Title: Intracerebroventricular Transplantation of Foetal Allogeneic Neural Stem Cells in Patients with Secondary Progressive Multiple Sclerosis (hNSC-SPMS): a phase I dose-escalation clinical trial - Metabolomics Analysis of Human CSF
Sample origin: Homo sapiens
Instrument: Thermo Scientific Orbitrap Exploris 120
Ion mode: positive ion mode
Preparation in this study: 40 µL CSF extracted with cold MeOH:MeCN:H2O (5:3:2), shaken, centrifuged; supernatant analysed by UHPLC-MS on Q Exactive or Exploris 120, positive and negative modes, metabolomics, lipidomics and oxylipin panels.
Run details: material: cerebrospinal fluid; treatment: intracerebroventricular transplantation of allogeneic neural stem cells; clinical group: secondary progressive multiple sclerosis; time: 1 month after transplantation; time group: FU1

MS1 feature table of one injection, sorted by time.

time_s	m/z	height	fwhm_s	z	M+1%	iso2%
39	635.3781	7.9e5	1	-	-	-
39	582.8630	7.9e5	1	-	-	-
39	718.8382	7.6e5	1	-	-	-
39	839.3402	7.5e5	1	1	16	-
39	628.8593	7.5e5	2	-	-	-
39	873.3340	7.4e5	1	2	59	-
39	760.3552	6.6e5	1	2	74	-
39	786.8253	6.5e5	1	-	-	-
39	835.8297	6.4e5	1	-	-	-
39	869.8232	6.3e5	1	-	-	-
39	650.8504	6.0e5	1	-	-	-
39	903.8168	5.7e5	1	-	-	-
39	880.8192	5.6e5	1	1	23	-
39	669.8727	5.4e5	1	-	-	-
39	846.8254	5.2e5	1	-	-	-
39	631.8678	5.1e5	1	-	-	-
39	185.0420	3.8e5	4	-	-	-
39	406.9525	3.2e5	1	-	-	-
39	779.8402	2.9e5	1	-	-	-
39	474.9402	2.7e5	2	-	-	-
39	169.0947	2.7e5	3	-	-	-
39	870.3252	2.5e5	1	-	-	-
39	802.3377	2.4e5	1	2	50	-
39	858.8259	2.3e5	1	-	-	-
39	166.0475	2.3e5	3	-	-	-
39	734.3504	2.3e5	1	-	-	-
39	968.7953	2.3e5	1	-	-	-
39	707.8419	2.2e5	1	-	-	-
39	597.8741	2.2e5	1	-	-	-
39	291.1931	2.2e5	3	-	-	-
39	745.8460	2.1e5	1	-	-	-
39	809.8231	2.0e5	1	-	-	-
39	277.2138	1.9e5	3	-	-	-
39	319.2244	1.8e5	4	-	-	-
39	170.9576	1.7e5	2	-	-	-
39	599.0018	1.6e5	1	-	-	-
39	383.2042	1.6e5	3	-	-	-
39	240.9672	1.5e5	1	-	-	-
39	195.0992	1.5e5	3	-	-	-
39	395.0392	1.2e5	1	-	-	-
39	666.9893	1.2e5	1	-	-	-
39	293.2087	6.6e5	4	1	21	-
39	191.0767	5.6e5	2	-	-	-
39	174.9380	5.4e5	1	-	-	-
39	152.9471	4.4e5	2	-	-	-
39	365.1935	4.4e5	4	1	28	-
39	411.0939	3.6e5	4	-	-	-
39	106.9508	2.9e5	2	-	-	-
39	575.1054	1.7e5	3	-	-	-
39	200.0406	1.5e5	2	-	-	-
39	493.2022	1.4e5	2	-	-	-
39	287.0704	1.4e5	2	-	-	-
39	649.1246	1.3e5	2	-	-	-
39	355.0577	8.7e4	2	-	-	-
40	707.1695	3.1e5	3	1	66	51
40	202.2277	2.4e5	3	-	-	-
40	188.2121	1.4e5	3	-	-	-
40	633.1506	8.3e5	4	1	57	40
40	262.9156	7.4e5	1	-	-	-
40	286.9072	7.2e5	1	-	-	-
40	218.0999	4.1e5	2	-	-	-
40	218.2228	2.3e5	2	-	-	-
40	122.0578	1.0e5	3	-	-	-
40	224.8649	7.0e5	1	-	-	-
40	150.9323	4.9e5	1	-	-	-
40	441.1886	3.6e5	3	-	-	-
40	98.9190	7.1e5	2	-	-	-
40	340.7822	6.8e5	1	-	-	-
40	328.8024	5.6e5	1	-	-	-
40	338.7851	4.7e5	1	-	-	-
40	259.0277	1.3e5	1	-	-	-
41	506.6264	8.5e5	1	-	-	-
41	544.6170	8.5e5	1	-	-	-
41	786.4370	8.0e5	1	-	-	-
41	662.5317	7.9e5	1	-	-	-
41	270.7976	7.4e5	1	-	-	-
41	330.7534	7.4e5	1	-	-	-
41	366.9132	7.3e5	1	-	-	-
41	504.6294	7.3e5	1	-	-	-
41	778.4487	6.8e5	1	-	-	-
41	386.7149	6.6e5	1	-	-	-
41	188.1757	6.4e5	1	-	-	-
41	424.8719	6.3e5	1	-	-	-
41	274.7918	5.5e5	1	-	-	-
41	378.7291	5.5e5	1	-	-	-
41	450.6649	5.3e5	1	-	-	-
41	482.8305	5.3e5	1	-	-	-
41	332.7504	5.2e5	1	-	-	-
41	328.7563	4.8e5	1	-	-	-
41	422.8749	4.7e5	1	-	-	-
41	444.6734	4.4e5	1	-	-	-
41	602.5758	4.1e5	1	-	-	-
41	142.9006	4.0e5	1	-	-	-
41	214.8360	3.9e5	1	-	-	-
41	800.4139	3.6e5	1	-	-	-
41	212.8389	3.6e5	1	-	-	-
41	484.8276	3.3e5	1	-	-	-
41	316.9864	3.3e5	1	-	-	-
41	480.8335	3.2e5	1	-	-	-
41	600.7451	3.1e5	1	-	-	-
41	504.8717	3.0e5	1	-	-	-
41	426.8689	2.8e5	1	-	-	-
41	598.7480	2.7e5	1	-	-	-
41	368.9102	2.2e5	1	-	-	-
41	151.0478	8.6e5	2	-	-	-
41	668.7189	8.3e5	1	-	-	-
41	306.9576	8.0e5	2	-	-	-
41	612.7572	7.8e5	1	-	-	-
41	188.1393	7.2e5	1	-	-	-
41	364.9162	7.0e5	1	-	-	-
41	498.8367	6.8e5	1	-	-	-
41	152.0318	6.3e5	2	-	-	-
41	846.5886	6.1e5	1	-	-	-
41	672.7130	5.6e5	1	-	-	-
41	786.6334	5.2e5	1	-	-	-
41	156.0767	5.2e5	1	-	-	-
41	308.9546	5.0e5	2	-	-	-
41	728.6744	4.7e5	1	-	-	-
41	90.0550	4.6e5	1	-	-	-
41	848.5855	4.5e5	1	-	-	-
41	614.7543	4.4e5	1	-	-	-
41	185.0322	4.1e5	1	-	-	-
41	540.7893	4.1e5	1	-	-	-
41	842.5946	4.0e5	1	-	-	-
41	145.0492	4.0e5	1	-	-	-
41	726.6775	3.8e5	1	-	-	-
41	784.6359	3.7e5	1	-	-	-
41	608.7632	3.6e5	1	-	-	-
41	542.7863	3.5e5	1	-	-	-
41	250.9960	3.2e5	2	-	-	-
41	510.8167	2.4e5	1	-	-	-
41	328.9987	2.3e5	1	-	-	-
41	674.7097	2.3e5	1	-	-	-
41	556.7952	2.2e5	1	-	-	-
41	658.7061	2.2e5	2	-	-	-
41	221.9880	1.7e5	1	-	-	-
41	732.6687	1.7e5	1	-	-	-
41	660.7008	1.6e5	1	-	-	-
41	508.8199	1.6e5	1	-	-	-
41	170.9697	1.4e5	1	-	-	-
41	544.7832	1.3e5	1	-	-	-
41	552.8016	7.1e5	1	-	-	-
41	380.9226	7.0e5	1	-	-	-
41	554.7985	5.8e5	1	-	-	-
41	263.0737	4.7e5	3	-	-	-
41	550.8046	4.0e5	1	-	-	-
41	436.8841	3.5e5	1	-	-	-
41	189.1346	3.5e5	1	-	-	-
41	616.9477	3.5e5	1	-	-	-
41	614.9506	2.6e5	1	-	-	-
41	618.9447	1.8e5	1	-	-	-
41	792.8206	9.8e4	1	-	-	-
42	261.0112	6.6e5	2	-	-	-
42	499.0333	4.8e5	1	-	-	-
42	127.0391	4.8e5	69	-	-	-
42	152.0221	4.6e5	2	-	-	-
42	501.0304	3.6e5	1	-	-	-
42	102.0552	3.6e5	68	-	-	-
42	87.0805	2.5e5	1	-	-	-
42	263.0083	2.4e5	1	-	-	-
42	184.0944	2.3e5	1	-	-	-
42	211.0188	2.3e5	2	-	-	-
42	276.1190	2.2e5	2	-	-	-
42	117.0548	2.2e5	2	-	-	-
42	129.0659	2.1e5	1	-	-	-
42	429.0624	2.0e5	1	-	-	-
42	103.0391	2.0e5	1	-	-	-
42	87.0442	1.8e5	2	-	-	-
42	85.0285	1.8e5	1	-	-	-
42	298.1010	1.3e5	2	-	-	-
42	101.0963	1.3e5	2	-	-	-
42	163.0602	1.3e5	5	-	-	-
42	263.0267	1.2e5	1	-	-	-
42	277.0894	7.8e4	1	-	-	-
42	249.1557	8.2e5	1	-	-	-
42	231.1451	4.7e5	1	-	-	-
42	332.0952	4.5e5	1	-	-	-
42	310.1132	3.9e5	1	-	-	-
42	238.9669	3.6e5	1	-	-	-
42	354.0771	2.7e5	1	-	-	-
42	245.1356	2.7e5	1	-	-	-
42	204.0866	2.6e5	2	-	-	-
42	133.0739	2.2e5	1	-	-	-
42	233.0631	1.6e5	1	-	-	-
42	292.1026	1.4e5	2	-	-	-
42	412.0358	1.1e5	2	-	-	-
42	146.1175	4.6e5	1	-	-	-
42	263.1462	3.8e5	1	-	-	-
42	170.0326	2.8e5	1	-	-	-
42	220.0690	2.6e5	2	-	-	-
42	579.1715	1.4e5	2	-	-	-
42	505.1525	1.2e5	1	-	-	-
42	138.0550	5.3e5	1	-	-	-
42	116.0708	2.9e5	2	-	-	-
42	187.0576	2.6e5	1	-	-	-
42	251.0138	2.0e5	1	-	-	-
42	95.0605	1.7e5	1	-	-	-
42	131.1180	1.7e5	1	-	-	-
42	129.0546	1.0e5	2	-	-	-
42	160.9644	7.9e4	1	-	-	-
43	72.0807	8.0e5	1	-	-	-
43	276.1441	6.7e5	1	-	-	-
43	244.0791	6.4e5	2	-	-	-
43	245.0768	5.9e5	1	-	-	-
43	232.1543	4.8e5	1	-	-	-
43	153.0659	4.8e5	1	-	-	-
43	146.9804	4.4e5	1	-	-	-
43	274.0921	4.2e5	1	-	-	-
43	171.1128	4.0e5	1	-	-	-
43	194.1176	3.7e5	1	-	-	-
43	283.1401	3.6e5	1	-	-	-
43	137.0458	3.5e5	1	-	-	-
43	224.1281	3.2e5	1	-	-	-
43	229.1183	3.2e5	1	-	-	-
43	257.0743	3.1e5	1	-	-	-
43	229.0319	2.9e5	1	-	-	-
43	256.0927	2.8e5	1	-	-	-
43	152.0473	2.8e5	1	-	-	-
43	148.0427	2.6e5	1	-	-	-
43	188.1281	2.6e5	1	-	-	-
43	153.0407	2.3e5	1	-	-	-
43	349.0617	2.2e5	1	-	-	-
43	212.9995	2.2e5	1	-	-	-
43	226.0686	2.0e5	1	-	-	-
43	115.0503	1.9e5	1	-	-	-
43	102.1280	1.9e5	1	-	-	-
43	111.0555	1.8e5	1	-	-	-
43	176.1280	1.8e5	1	-	-	-
43	189.0733	1.7e5	1	-	-	-
43	94.0653	1.6e5	2	-	-	-
43	148.0968	1.6e5	2	-	-	-
43	143.0815	1.5e5	1	-	-	-
43	108.0810	1.4e5	1	-	-	-
43	180.1018	1.2e5	1	-	-	-
43	139.0502	1.1e5	1	-	-	-
43	106.0501	1.1e5	1	-	-	-
43	221.0453	1.1e5	1	-	-	-
43	186.0760	1.1e5	2	-	-	-
43	172.1331	1.0e5	2	-	-	-
43	190.0710	1.0e5	1	-	-	-
43	159.1128	9.0e4	2	-	-	-
43	174.1125	8.9e4	2	-	-	-
43	152.0706	8.0e4	2	-	-	-
43	193.9592	7.2e4	5	-	-	-
43	150.9356	6.6e4	3	-	-	-
43	172.0968	6.5e4	2	-	-	-
43	140.0706	5.9e4	4	-	-	-
43	156.1019	5.4e4	2	-	-	-
43	159.0276	6.7e5	1	-	-	-
43	141.9586	3.3e5	2	-	-	-
43	191.9621	3.2e5	4	-	-	-
43	151.0965	2.7e5	1	-	-	-
43	175.0478	2.3e5	1	-	-	-
43	263.0164	1.8e5	2	-	-	-
43	242.9823	1.7e5	1	-	-	-
43	277.0320	1.6e5	1	-	-	-
43	146.0812	1.2e5	5	-	-	-
43	133.0496	7.5e4	2	-	-	-
43	285.2060	5.1e4	4	-	-	-
43	271.2268	6.2e5	82	1	18	-
43	181.0529	4.8e5	2	-	-	-
43	265.9980	4.2e5	2	-	-	-
43	135.0029	3.6e5	1	-	-	-
43	250.0380	3.2e5	1	-	-	-
43	182.9851	3.1e5	2	-	-	-
43	114.0552	2.8e5	3	-	-	-
43	230.0213	2.5e5	2	-	-	-
43	297.2425	2.3e5	86	-	-	-
43	82.5371	2.0e5	2	-	-	-
43	124.0394	1.5e5	6	-	-	-
43	267.9951	1.3e5	2	-	-	-
43	210.0501	1.3e5	1	-	-	-
43	231.0839	1.3e5	2	-	-	-
43	265.0232	1.1e5	2	-	-	-
43	270.9665	9.0e4	2	-	-	-
43	87.0041	8.5e4	1	-	-	-
43	184.9855	7.2e4	1	-	-	-
43	100.0395	5.3e4	5	-	-	-
43	114.0915	5.3e4	3	-	-	-
43	84.0445	7.0e5	66	-	-	-
43	82.9450	4.8e5	4	-	-	-
43	132.9873	3.6e5	1	-	-	-
43	299.2581	3.0e5	84	-	-	-
43	477.1464	2.6e5	12	1	42	-
43	256.2635	1.9e5	83	-	-	-
43	128.0707	1.8e5	68	-	-	-
43	494.8429	1.1e5	2	-	-	-
43	99.0137	1.1e5	1	-	-	-
43	151.0353	1.0e5	11	-	-	-
43	441.1885	9.8e4	2	-	-	-
43	521.1356	9.6e4	14	-	-	-
43	125.9863	9.2e4	5	-	-	-
43	243.1955	5.7e4	5	-	-	-
44	361.2222	3.3e5	86	-	-	-
44	285.2424	1.3e5	21	-	-	-
44	314.7794	1.1e5	4	-	-	-
44	205.0971	1.1e5	4	-	-	-
44	279.2319	7.3e4	48	-	-	-
44	492.8458	7.1e4	2	-	-	-
44	199.1805	6.6e4	67	-	-	-
44	283.1904	6.3e4	21	-	-	-
44	243.1591	5.8e4	1	-	-	-
44	384.1197	5.5e4	2	-	-	-
44	240.1805	2.2e5	2	-	-	-
44	258.8178	1.2e5	4	-	-	-
44	372.7380	8.5e4	3	-	-	-
44	316.7765	7.7e4	4	-	-	-
44	239.1489	3.8e5	3	1	10	-
44	284.1340	7.7e4	3	-	-	-
44	200.8592	6.6e4	4	-	-	-
44	582.2076	1.3e5	4	1	41	-
44	185.1284	1.2e5	3	-	-	-
44	188.0705	1.0e5	3	-	-	-
44	656.2266	7.4e4	4	1	52	-
44	284.2067	6.2e4	2	-	-	-
44	312.7823	5.4e4	5	-	-	-
44	430.6967	5.2e4	4	-	-	-
45	374.7350	6.8e4	4	-	-	-
45	266.7761	9.3e4	6	-	-	-
46	476.3219	1.2e5	5	1	26	-
46	384.6905	6.3e4	6	-	-	-
46	110.5212	6.3e4	4	-	-	-
46	147.0029	5.9e4	3	-	-	-
46	305.1571	5.2e4	4	-	-	-
47	99.5124	3.7e5	1	-	-	-
47	236.9982	5.5e5	4	1	7	-
47	258.9801	1.7e5	4	-	-	-
47	208.8175	1.3e5	6	-	-	-
47	324.7347	1.3e5	5	-	-	-
47	173.9597	1.2e5	8	-	-	-
47	110.5216	1.1e5	1	-	-	-
47	189.8883	1.0e5	6	-	-	-
47	322.7378	7.9e4	6	-	-	-
47	213.9829	7.7e4	7	-	-	-
47	176.9519	6.1e4	7	-	-	-
47	206.8204	1.3e5	6	-	-	-
47	316.9388	7.8e4	3	-	-	-
47	191.8854	7.7e4	6	-	-	-
48	264.7791	8.2e4	6	-	-	-
48	382.6935	8.1e4	6	-	-	-
48	298.8291	6.9e4	4	-	-	-
48	167.0128	6.3e4	8	-	-	-
48	163.9560	6.2e4	5	-	-	-
48	189.9716	5.8e4	7	-	-	-
48	268.7729	5.8e4	6	-	-	-
48	133.9269	1.9e5	9	-	-	-
48	326.7317	7.7e4	5	-	-	-
48	405.1067	6.2e4	11	-	-	-
48	300.8258	5.5e4	4	-	-	-
48	149.9404	4.8e5	9	-	-	-
48	187.1263	6.6e4	12	-	-	-
49	131.9299	6.2e5	10	-	-	-
49	170.9610	1.9e5	9	-	-	-
49	190.9669	5.6e4	8	-	-	-
49	99.0099	1.9e5	5	-	-	-
49	94.0452	1.8e5	4	-	-	-
49	151.9374	1.5e5	7	-	-	-
49	150.0199	6.5e4	3	-	-	-
49	304.9122	5.8e4	6	-	-	-
49	82.5371	6.3e5	7	-	-	-
49	105.5200	4.7e5	5	-	-	-
49	145.9899	2.6e5	4	-	-	-
49	73.5318	1.1e5	6	-	-	-
49	168.9825	1.1e5	5	-	-	-
49	107.0199	7.9e4	2	-	-	-
49	83.0375	7.8e4	4	-	-	-
49	119.5231	5.5e4	4	-	-	-
49	127.9795	4.5e5	4	-	-	-
49	110.5219	3.2e5	6	-	-	-
49	169.0059	1.4e5	3	-	-	-
49	212.0431	9.9e4	7	-	-	-
49	134.0393	8.8e4	4	-	-	-
49	171.9592	6.2e4	30	-	-	-
49	158.9977	5.1e4	5	-	-	-
50	308.8578	6.2e4	5	-	-	-
50	98.0162	5.6e4	9	-	-	-
50	100.0114	2.6e5	61	-	-	-
50	108.0152	2.5e5	5	-	-	-
50	125.9864	9.9e4	50	-	-	-
50	594.1584	9.3e4	68	-	-	-
50	157.0095	7.3e4	4	-	-	-
50	106.5203	7.0e4	4	-	-	-
50	100.0289	5.0e4	5	-	-	-
50	143.0396	9.1e4	5	-	-	-
50	182.0291	9.0e4	5	-	-	-
50	113.0711	6.6e4	11	-	-	-
50	177.0083	5.0e4	4	-	-	-
51	271.9852	1.1e5	4	-	-	-
51	155.9743	1.0e5	29	-	-	-
51	173.9803	6.4e4	5	-	-	-
51	186.0086	5.3e4	4	-	-	-
52	173.9848	7.7e4	11	-	-	-
52	178.9749	6.9e4	8	-	-	-
52	90.5071	2.9e5	5	-	-	-
52	186.9927	1.4e5	6	-	-	-
52	126.9717	1.3e5	6	-	-	-
52	137.9875	1.0e5	14	-	-	-
52	170.9816	9.3e4	5	-	-	-
52	185.9833	6.5e4	32	-	-	-
52	142.9665	8.1e4	5	-	-	-
